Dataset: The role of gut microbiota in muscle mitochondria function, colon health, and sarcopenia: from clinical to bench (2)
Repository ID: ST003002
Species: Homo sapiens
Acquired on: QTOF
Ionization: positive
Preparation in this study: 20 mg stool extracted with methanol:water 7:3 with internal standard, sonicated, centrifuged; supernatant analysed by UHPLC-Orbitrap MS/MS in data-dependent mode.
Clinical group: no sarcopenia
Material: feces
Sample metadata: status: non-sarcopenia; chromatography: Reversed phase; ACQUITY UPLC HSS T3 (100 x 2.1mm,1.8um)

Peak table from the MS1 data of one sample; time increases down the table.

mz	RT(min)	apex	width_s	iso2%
338.2	3.70	4.5e2	6	-
81.1	3.70	4.2e2	5	-
327.2	3.70	4.1e2	3	-
265.1	3.70	1.9e3	3	-
179.1	3.70	5.4e2	11	-
263.1	3.70	3.4e2	7	-
71.0	3.70	2.6e2	6	-
97.1	3.70	2.6e2	4	-
604.4	3.71	2.0e3	2	-
126.1	3.71	9.1e2	3	-
609.3	3.71	9.1e2	3	-
221.1	3.71	5.3e2	39	-
343.2	3.71	4.7e2	2	-
208.1	3.71	4.4e2	2	-
337.2	3.71	3.9e2	2	-
253.1	3.71	3.7e2	6	-
293.1	3.72	6.1e2	6	-
253.1	3.72	5.1e2	7	-
83.1	3.72	4.2e2	3	-
243.1	3.72	4.0e2	2	-
193.1	3.72	3.9e2	4	-
348.2	3.72	3.9e2	2	-
629.3	3.73	1.7e3	3	-
270.2	3.73	1.0e3	3	-
98.1	3.73	8.2e2	2	-
223.1	3.73	7.7e2	13	-
127.1	3.73	7.5e2	2	-
324.0	3.74	2.2e3	3	-
326.0	3.74	8.7e2	4	-
342.2	3.74	5.0e2	3	-
95.1	3.74	4.1e2	32	-
196.1	3.74	3.2e2	2	-
127.1	3.74	2.8e2	2	-
736.4	3.75	9.4e2	3	-
357.1	3.75	6.0e2	2	-
741.4	3.75	4.9e2	2	-
622.4	3.75	3.7e2	2	-
280.2	3.75	3.3e2	5	-
136.0	3.76	2.0e3	3	-
300.1	3.76	6.8e2	4	-
77.0	3.76	4.5e2	5	-
141.0	3.76	4.3e2	22	-
350.2	3.76	3.3e2	2	-
357.7	3.79	1.2e3	3	-
349.2	3.79	7.9e2	3	-
355.2	3.79	7.8e2	2	-
346.7	3.79	5.1e2	2	-
226.1	3.80	1.6e3	4	-
323.2	3.80	1.2e3	4	-
266.1	3.80	1.1e3	4	-
194.1	3.80	8.7e2	4	-
355.2	3.80	4.8e2	3	-
339.2	3.80	4.4e2	4	-
338.2	3.80	3.9e2	5	-
263.1	3.80	3.8e2	7	-
310.2	3.80	3.1e2	2	-
249.1	3.80	6.5e2	4	-
336.2	3.80	5.9e2	6	-
141.0	3.80	3.4e2	8	-
177.9	3.80	2.8e2	5	-
81.1	3.81	4.7e2	11	-
109.1	3.81	3.2e2	11	-
648.4	3.82	2.1e3	3	-
673.3	3.82	1.8e3	2	-
653.3	3.82	1.1e3	3	-
337.7	3.82	5.8e2	2	-
329.2	3.82	4.5e2	2	-
211.1	3.82	3.4e2	8	-
335.2	3.82	2.8e2	3	-
780.5	3.83	7.7e2	3	-
340.2	3.83	5.2e2	2	-
474.3	3.83	5.1e2	3	-
265.1	3.83	5.1e2	5	-
197.1	3.83	5.0e2	35	-
785.4	3.83	4.4e2	2	-
208.1	3.83	4.2e2	2	-
350.2	3.83	4.0e2	7	-
363.2	3.83	3.3e2	4	-
340.0	3.84	1.6e3	2	-
215.2	3.84	6.8e2	3	-
295.2	3.84	5.8e2	25	-
476.8	3.84	5.3e2	3	-
196.1	3.84	3.6e2	2	-
279.2	3.84	3.4e2	11	-
70.0	3.84	3.4e2	14	-
666.4	3.84	2.9e2	2	-
85.1	3.84	2.8e2	2	-
930.5	3.84	2.6e2	2	-
381.2	3.84	2.6e2	2	-
297.2	3.85	3.3e2	4	-
341.2	3.85	1.2e3	5	-
265.2	3.85	1.1e3	2	-
275.2	3.85	1.0e3	3	-
119.1	3.85	4.7e2	3	-
311.1	3.85	2.9e2	5	-
204.1	3.86	7.1e2	2	-
385.2	3.86	5.5e2	5	-
390.2	3.86	3.5e2	2	-
172.1	3.86	3.2e2	8	-
239.2	3.86	2.8e2	4	-
